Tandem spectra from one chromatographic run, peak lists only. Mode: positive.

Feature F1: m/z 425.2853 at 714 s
118.983:94 123.898:92 139.003:88 158.995:97 164.919:100 171.001:86 173.008:86 176.983:111 177.004:132 185.012:109 199.020:92 303.183:97 307.794:105 317.183:88 327.165:99 343.242:99 371.924:88 425.288:999

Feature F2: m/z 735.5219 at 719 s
164.916:97 173.131:93 199.119:98 251.088:98 266.090:93 337.967:98 351.094:122 363.989:98 369.803:108 380.056:103 408.987:95 435.152:113 488.294:105 488.926:125 489.951:100 639.457:113 704.929:107 735.519:999

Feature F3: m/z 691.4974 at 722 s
120.990:78 124.898:92 184.075:89 236.127:81 258.902:76 304.258:74 330.182:78 341.239:98 343.227:123 359.227:74 365.146:95 397.223:74 443.129:74 483.300:81 485.745:82 535.540:79 616.930:76 691.498:999

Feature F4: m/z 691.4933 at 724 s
183.038:73 283.275:88 313.755:71 318.196:73 358.206:82 361.279:78 389.155:71 395.217:90 411.181:80 419.164:75 433.897:91 516.114:79 539.171:71 542.976:106 595.315:78 625.152:77 689.535:84 691.491:999

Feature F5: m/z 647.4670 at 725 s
122.024:101 200.867:81 254.013:93 267.057:77 304.258:88 321.235:87 327.221:76 337.182:85 339.156:87 344.230:121 351.258:88 352.925:80 415.469:83 427.022:83 474.192:83 521.393:76 645.382:77 647.468:999

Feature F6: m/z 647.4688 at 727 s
141.165:78 173.094:76 177.119:90 180.137:78 198.029:77 290.117:80 305.163:72 321.231:101 333.280:100 335.265:78 343.102:82 345.969:86 349.249:70 360.176:80 409.341:86 566.386:70 616.741:81 647.469:999

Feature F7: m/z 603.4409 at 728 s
132.986:105 184.096:87 202.047:100 245.061:107 262.848:102 278.139:89 327.230:155 328.237:102 362.137:97 363.193:99 397.194:109 408.895:99 430.149:105 430.854:90 486.144:89 523.400:89 524.101:100 603.443:999

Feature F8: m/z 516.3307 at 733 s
134.058:207 150.056:155 154.051:133 160.038:999 161.040:112 165.993:118 178.049:353 179.059:121 196.058:151 230.051:112 234.045:118 238.071:284 239.074:198 275.256:120 305.362:121 320.857:120 355.252:121 395.122:155

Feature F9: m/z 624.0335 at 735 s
186.959:23 267.937:26 331.949:39 393.972:48 413.976:38 415.974:31 455.987:29 457.981:31 475.995:41 477.990:77 540.007:124 541.005:22 558.019:63 622.028:999 624.033:34

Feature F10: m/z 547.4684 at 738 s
86.963:49 135.918:68 161.130:55 239.059:50 250.065:50 261.082:65 285.957:53 293.206:61 295.194:49 301.228:57 319.260:202 319.289:51 331.223:56 345.241:49 439.188:49 488.346:55 545.366:84 547.469:999

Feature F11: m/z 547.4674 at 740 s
123.114:68 125.135:68 145.063:67 165.126:67 179.002:84 185.163:65 199.035:75 251.194:79 263.122:85 319.258:153 320.269:69 333.273:67 358.041:78 406.086:72 444.788:90 480.786:78 493.195:73 547.468:999

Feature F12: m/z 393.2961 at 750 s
116.970:125 131.000:130 145.014:156 149.023:999 150.030:243 153.015:133 155.036:134 156.981:197 158.997:147 172.987:144 173.011:225 174.991:254 181.049:137 184.984:191 189.002:211 199.029:170 313.164:278 393.294:226

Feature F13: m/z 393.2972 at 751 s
116.972:140 134.098:172 149.023:999 156.977:125 158.994:147 167.035:192 170.998:242 173.011:225 174.988:261 177.001:141 184.987:168 185.009:171 189.005:172 199.007:158 199.025:160 229.157:131 313.161:198 391.252:164

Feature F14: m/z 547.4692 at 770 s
162.904:28 251.198:37 272.959:23 273.084:23 273.222:22 276.247:22 280.165:22 296.901:23 299.021:24 314.149:30 319.260:141 320.264:52 376.422:24 408.967:30 412.823:26 475.999:26 493.067:26 547.468:999

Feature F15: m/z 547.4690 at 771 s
73.915:35 158.072:33 165.026:35 177.093:33 192.061:34 239.800:33 251.198:55 268.114:36 312.289:35 314.936:35 319.260:178 326.178:33 389.312:34 543.759:38 544.418:38 545.307:39 545.403:39 547.468:999

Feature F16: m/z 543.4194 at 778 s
107.085:166 121.102:314 135.119:129 139.110:136 149.130:205 160.037:138 168.141:129 177.168:146 193.192:144 247.245:248 265.253:250 266.255:213 279.221:205 319.256:314 327.230:146 327.759:151 390.163:131 543.420:999

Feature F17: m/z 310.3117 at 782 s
83.971:104 91.066:104 121.100:151 142.126:98 145.097:82 145.168:110 147.076:82 156.091:87 159.123:87 170.978:82 181.104:85 185.131:87 194.990:91 252.236:85 255.914:106 268.287:82 301.153:93 310.311:999

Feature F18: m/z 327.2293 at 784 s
98.967:85 119.067:63 148.088:106 157.989:63 165.112:68 169.068:63 169.101:75 172.998:72 184.985:71 204.865:66 215.892:69 217.889:104 222.866:93 230.859:109 233.899:124 285.280:134 325.211:66 327.231:999

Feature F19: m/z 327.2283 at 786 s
117.961:149 140.991:91 146.099:104 149.134:116 165.106:130 192.875:89 210.883:95 212.881:87 217.884:89 233.895:183 238.876:138 243.876:104 245.049:88 247.879:93 256.264:142 261.890:111 263.887:97 327.229:999

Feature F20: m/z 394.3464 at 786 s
98.975:50 132.995:47 134.096:218 135.100:50 139.004:45 158.997:67 167.038:67 173.009:50 174.988:108 175.997:48 184.987:57 185.010:75 189.133:47 199.023:61 229.054:49 329.020:52 349.231:66 394.346:999

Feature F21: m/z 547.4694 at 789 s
96.080:14 109.100:13 138.009:12 231.222:12 237.218:12 251.198:29 291.227:12 315.063:13 319.259:115 320.261:31 351.907:12 380.254:15 441.795:19 442.891:13 508.981:14 510.090:14 545.417:16 547.469:999

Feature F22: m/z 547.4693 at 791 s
123.083:12 135.120:15 149.023:12 149.093:12 155.089:13 173.137:12 251.198:18 275.243:13 319.259:154 320.263:51 321.268:28 329.821:13 329.954:12 351.705:13 394.672:12 516.056:14 545.383:17 547.468:999

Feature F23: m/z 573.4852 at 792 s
121.100:59 191.112:64 229.018:56 259.162:58 261.072:60 277.209:53 318.988:54 319.263:69 324.847:54 329.972:61 340.255:56 374.039:61 402.322:52 405.254:55 413.854:56 429.166:56 571.550:74 573.484:999

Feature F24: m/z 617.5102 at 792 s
97.104:167 221.885:172 227.253:162 313.282:151 329.231:283 331.948:220 339.286:158 351.954:181 373.970:158 393.974:202 475.990:158 478.003:241 540.005:438 547.469:304 548.481:343 554.870:167 558.012:257 617.509:999

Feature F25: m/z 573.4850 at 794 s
97.104:81 149.094:83 173.126:92 251.135:70 253.981:72 274.140:87 284.276:87 305.244:70 310.069:76 313.252:91 319.257:167 338.176:83 375.020:79 457.390:75 458.032:80 497.163:81 571.349:91 573.485:999

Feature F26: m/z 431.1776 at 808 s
103.059:54 116.863:51 133.925:51 148.987:62 163.910:58 167.171:60 174.988:55 179.002:85 206.022:51 268.313:54 388.187:56 389.237:51 400.327:51 403.140:51 415.144:103 416.149:52 429.389:55 431.177:999

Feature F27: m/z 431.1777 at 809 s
107.998:47 122.097:47 134.068:50 184.885:49 255.209:49 257.188:56 270.155:48 302.963:53 330.215:46 334.908:59 387.662:47 415.146:53 415.246:55 428.344:50 428.380:55 429.272:49 429.318:63 431.177:999

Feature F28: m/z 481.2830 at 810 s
109.081:108 118.067:118 140.986:134 174.051:106 184.920:130 199.071:104 205.195:104 206.873:147 212.929:120 265.254:116 272.201:124 306.958:108 321.200:165 350.048:110 403.040:108 445.278:112 464.216:118 481.284:999

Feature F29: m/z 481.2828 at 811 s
91.056:79 119.091:95 135.083:70 141.166:70 167.037:87 178.081:78 181.053:78 184.887:80 195.987:71 221.149:83 228.850:82 284.813:87 319.115:76 376.882:71 399.361:70 436.260:70 441.306:108 481.283:999

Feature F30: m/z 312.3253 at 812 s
112.930:111 133.046:102 135.087:128 139.990:100 142.079:97 148.090:100 165.008:128 194.152:117 200.068:111 207.139:97 213.118:115 215.991:131 221.101:93 257.280:120 265.160:104 267.132:100 310.305:266 312.326:999

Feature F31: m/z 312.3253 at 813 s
130.999:200 135.078:91 158.980:133 167.084:89 179.183:95 185.093:94 186.176:106 194.945:91 220.074:94 221.992:120 243.198:103 249.123:95 255.148:105 256.102:92 256.267:133 271.163:92 310.310:141 312.326:999

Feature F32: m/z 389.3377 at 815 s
118.978:84 121.031:80 146.015:80 149.023:999 175.104:88 179.016:80 185.098:76 215.142:78 218.887:95 224.156:83 245.152:88 246.179:79 315.027:82 343.254:78 345.197:79 358.368:80 367.182:78 389.337:140

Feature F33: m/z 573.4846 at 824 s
116.091:71 165.111:59 190.903:82 200.029:64 202.146:81 258.931:71 277.211:205 301.149:69 319.260:135 328.090:72 333.002:66 338.882:62 391.224:70 395.000:68 411.339:67 481.401:69 571.457:160 573.485:999

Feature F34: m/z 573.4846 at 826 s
110.103:65 124.108:90 135.078:59 158.985:59 185.012:59 198.158:75 236.279:65 239.997:56 240.231:59 277.212:57 299.052:59 305.237:70 318.998:68 319.256:99 320.258:106 320.328:67 571.448:114 573.486:999

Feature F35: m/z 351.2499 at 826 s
121.100:178 123.120:186 131.091:160 153.128:173 173.103:139 177.156:181 186.184:152 189.128:147 199.091:163 211.114:205 227.178:150 230.136:147 284.295:999 288.201:144 291.168:150 304.258:144 309.194:163 349.180:393

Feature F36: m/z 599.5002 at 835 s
115.112:107 115.958:92 145.108:113 157.967:103 159.140:91 160.042:107 282.864:92 298.990:102 304.238:94 317.314:100 319.258:136 320.263:118 340.303:92 430.249:105 596.400:99 596.540:95 597.395:89 599.500:999

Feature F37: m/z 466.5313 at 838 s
111.114:102 117.903:105 140.070:100 155.013:120 167.032:98 185.010:113 189.012:103 190.020:98 287.175:137 298.345:173 325.787:98 330.131:103 337.347:100 341.180:100 397.084:108 464.302:137 464.347:112 466.534:999

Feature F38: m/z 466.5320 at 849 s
121.104:116 137.128:91 157.011:88 160.991:88 169.016:97 199.018:88 200.060:101 201.127:101 227.037:87 269.180:90 300.177:91 335.156:97 347.183:88 392.227:84 419.339:87 424.136:85 427.388:93 466.534:999

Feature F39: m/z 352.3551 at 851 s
96.957:90 109.106:100 120.091:119 157.029:98 168.138:98 188.115:92 190.080:113 201.161:107 209.155:128 217.009:98 230.139:126 246.064:119 282.112:96 284.300:122 305.247:128 313.205:107 350.324:155 352.356:999

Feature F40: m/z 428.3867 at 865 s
98.863:109 131.964:100 163.971:92 189.006:94 191.063:94 193.043:95 206.013:95 215.055:97 247.188:111 285.222:123 288.113:117 298.959:100 327.231:95 360.185:97 371.246:163 426.296:102 426.363:123 428.390:999

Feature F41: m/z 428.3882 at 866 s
47.066:110 115.133:123 149.140:117 160.999:117 170.996:106 177.003:101 189.003:177 193.003:115 201.014:99 225.044:104 287.230:110 291.239:112 323.194:176 364.289:99 385.326:163 426.218:110 426.280:99 428.389:999

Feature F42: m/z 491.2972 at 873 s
123.940:104 130.877:112 145.109:116 146.910:106 147.096:106 158.960:124 214.085:106 260.196:114 281.125:106 287.156:118 306.823:131 320.193:158 381.787:102 444.809:170 445.298:180 488.374:108 489.297:122 491.297:999

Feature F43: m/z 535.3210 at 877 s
151.152:161 158.961:197 217.839:239 260.800:175 273.699:201 318.794:294 326.818:148 334.811:146 336.799:354 337.805:234 359.318:166 363.802:159 379.792:236 381.796:263 408.797:146 426.799:241 488.234:197 535.324:999

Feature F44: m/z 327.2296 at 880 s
116.974:95 134.961:57 136.113:56 186.225:130 194.869:59 210.882:80 217.892:66 230.865:72 233.900:116 235.896:76 238.876:130 240.875:60 243.882:115 245.876:113 251.186:58 257.233:65 325.218:102 327.229:999

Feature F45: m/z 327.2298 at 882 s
117.958:75 133.979:62 186.221:87 192.875:103 210.885:64 215.889:125 216.887:64 220.873:125 222.868:71 228.895:105 230.869:79 233.900:82 234.901:68 235.891:130 243.884:78 261.892:102 325.213:99 327.229:999

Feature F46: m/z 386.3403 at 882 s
76.082:97 109.100:99 144.977:102 160.186:90 184.990:86 230.154:99 255.060:90 275.171:85 285.105:121 292.211:96 317.201:112 327.191:110 357.297:96 371.314:130 384.211:110 384.277:91 384.312:88 386.342:999

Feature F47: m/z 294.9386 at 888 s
115.963:999 116.976:154 117.959:525 119.955:150 126.966:86 135.967:94 147.113:100 157.099:102 158.961:170 197.954:102 211.946:102 229.954:156 235.053:87 237.056:113 239.145:102 247.969:164 249.965:84 293.251:102

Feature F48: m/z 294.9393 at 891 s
115.965:999 116.972:113 117.959:689 119.955:268 125.958:102 127.953:111 133.974:183 158.965:120 163.145:97 174.006:111 206.142:129 211.946:382 213.944:176 225.128:97 247.969:123 249.960:159 278.183:97 293.149:97

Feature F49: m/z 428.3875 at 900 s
96.086:79 107.981:102 112.998:88 116.050:79 157.106:76 161.009:93 173.045:78 181.048:84 185.009:76 191.110:91 197.066:88 246.062:96 257.153:84 293.210:82 315.197:81 329.212:93 426.433:100 428.388:999

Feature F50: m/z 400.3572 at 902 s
116.052:65 170.983:65 172.136:115 173.133:66 215.895:70 219.921:65 246.180:59 253.820:59 287.921:61 318.949:58 342.320:69 344.246:89 357.166:65 358.211:61 384.326:88 398.282:62 398.339:82 400.358:999

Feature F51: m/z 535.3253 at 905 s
161.128:170 164.925:186 167.063:199 172.861:220 173.017:186 193.052:191 278.810:165 289.804:173 318.798:247 336.802:250 363.790:229 383.798:181 409.065:175 426.801:215 453.777:306 489.310:244 533.473:183 535.326:999

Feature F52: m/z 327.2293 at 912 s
117.962:113 158.963:107 186.228:105 192.873:137 210.884:163 215.887:138 220.866:99 230.869:118 233.900:332 234.901:106 235.897:127 238.879:179 243.883:192 245.882:102 251.912:131 261.898:101 263.887:100 327.231:999

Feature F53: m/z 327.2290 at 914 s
115.964:139 192.869:138 193.874:114 194.867:107 212.884:117 215.886:153 217.884:200 222.867:138 228.895:131 230.865:114 232.857:105 233.898:229 235.900:291 238.877:180 243.883:135 261.893:204 325.213:240 327.230:999

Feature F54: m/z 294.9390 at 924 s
100.951:130 111.092:128 115.963:999 116.971:140 117.960:943 118.963:236 119.954:511 133.972:230 135.971:362 148.122:116 153.997:124 158.965:174 211.949:176 213.945:180 224.145:120 229.955:210 231.962:116 272.018:122

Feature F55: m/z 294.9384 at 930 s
100.957:81 115.964:999 117.959:814 119.953:251 119.974:77 133.974:207 144.062:78 148.088:78 151.989:90 158.971:83 158.990:89 173.064:70 211.945:118 213.944:75 223.113:95 229.958:240 252.151:87 268.144:92

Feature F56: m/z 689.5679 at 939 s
284.917:70 305.236:58 315.219:66 319.258:54 364.237:65 379.278:278 380.288:80 387.092:53 393.305:138 418.083:59 424.710:68 479.267:54 586.594:59 601.518:73 615.537:230 616.530:91 687.909:68 689.571:999

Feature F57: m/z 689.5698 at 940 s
257.013:62 294.935:52 305.244:84 319.262:53 333.277:131 373.239:65 379.283:206 380.305:54 381.283:61 393.299:242 393.358:63 394.307:78 410.159:54 601.520:327 602.531:71 615.532:162 616.540:102 689.568:999

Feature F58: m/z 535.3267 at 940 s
74.062:155 126.060:132 135.002:144 141.050:121 172.032:157 202.050:125 225.080:115 241.006:125 263.071:150 265.248:144 265.958:117 285.213:127 309.824:117 336.807:251 342.816:136 362.929:121 532.389:169 535.325:999

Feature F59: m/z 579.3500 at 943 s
177.111:124 225.047:76 240.910:146 256.058:76 300.905:78 327.076:100 327.226:178 328.223:102 344.224:102 373.249:87 391.146:82 432.132:96 479.223:87 494.250:109 576.351:80 577.516:80 577.554:96 579.350:999

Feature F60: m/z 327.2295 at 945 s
115.964:135 192.872:213 195.871:122 210.882:222 215.889:283 217.902:103 220.867:109 222.869:105 233.899:220 235.897:104 236.894:148 240.872:109 243.887:281 251.908:114 263.889:121 325.174:108 325.212:209 327.229:999

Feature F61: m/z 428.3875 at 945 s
102.127:98 123.077:101 133.005:85 158.964:172 161.990:92 167.037:112 169.011:130 181.056:85 186.036:87 203.105:89 212.029:92 273.193:87 284.850:101 293.205:85 345.246:98 413.378:93 426.287:109 428.390:999

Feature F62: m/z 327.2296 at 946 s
115.963:82 117.974:80 118.964:82 186.223:70 192.874:86 210.881:90 215.890:261 220.867:89 228.895:85 230.909:89 232.869:71 233.897:197 235.895:89 238.875:82 243.890:116 256.884:81 325.217:163 327.230:999

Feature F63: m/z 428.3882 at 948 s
104.003:79 145.099:80 158.962:136 164.119:82 176.979:119 185.014:75 188.025:72 190.967:75 203.016:79 205.025:72 205.087:72 221.087:74 226.948:80 260.088:87 301.143:82 383.191:94 389.328:81 428.389:999

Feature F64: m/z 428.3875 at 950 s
106.073:87 174.989:77 181.008:83 189.092:83 190.017:70 191.035:81 192.003:78 231.150:74 293.200:107 302.092:91 318.882:72 346.255:89 361.174:86 375.163:82 385.170:115 396.285:98 426.432:81 428.390:999

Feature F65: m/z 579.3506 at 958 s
117.960:128 135.115:128 163.150:119 170.054:203 184.064:128 247.095:157 288.151:115 292.707:123 373.225:199 374.228:128 409.210:112 445.062:119 453.217:157 513.113:115 513.346:132 576.290:115 576.511:251 579.353:999

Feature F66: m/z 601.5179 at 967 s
144.000:49 158.962:84 162.050:46 230.876:59 232.867:65 277.885:58 297.114:55 305.241:69 307.252:57 319.273:179 320.266:54 321.275:58 399.298:48 433.182:63 474.159:57 536.549:46 537.194:52 601.519:999

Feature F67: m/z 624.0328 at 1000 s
331.952:25 351.960:22 393.969:34 455.989:34 475.994:31 477.989:76 540.005:136 558.016:53 622.030:999

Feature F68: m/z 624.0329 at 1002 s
331.954:22 393.968:40 415.975:22 455.986:25 475.993:37 477.987:57 540.005:131 558.017:46 622.029:999 624.033:29

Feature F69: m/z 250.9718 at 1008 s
105.915:54 113.966:129 115.960:999 117.956:126 118.991:73 128.892:53 131.932:53 133.970:150 137.966:90 152.948:56 174.993:68 177.911:56 182.968:63 183.035:52 189.935:51 207.921:57 224.001:52 229.994:52

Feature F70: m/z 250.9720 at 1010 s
112.900:105 113.962:193 115.960:999 128.989:73 130.977:86 133.970:413 133.999:75 141.076:90 146.104:81 152.945:133 158.930:86 170.926:83 174.898:79 177.919:80 183.102:88 191.956:83 192.945:79 193.904:83

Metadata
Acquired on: maXis
Sample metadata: blank or medium control
Method: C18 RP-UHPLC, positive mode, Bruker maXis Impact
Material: stool
Project: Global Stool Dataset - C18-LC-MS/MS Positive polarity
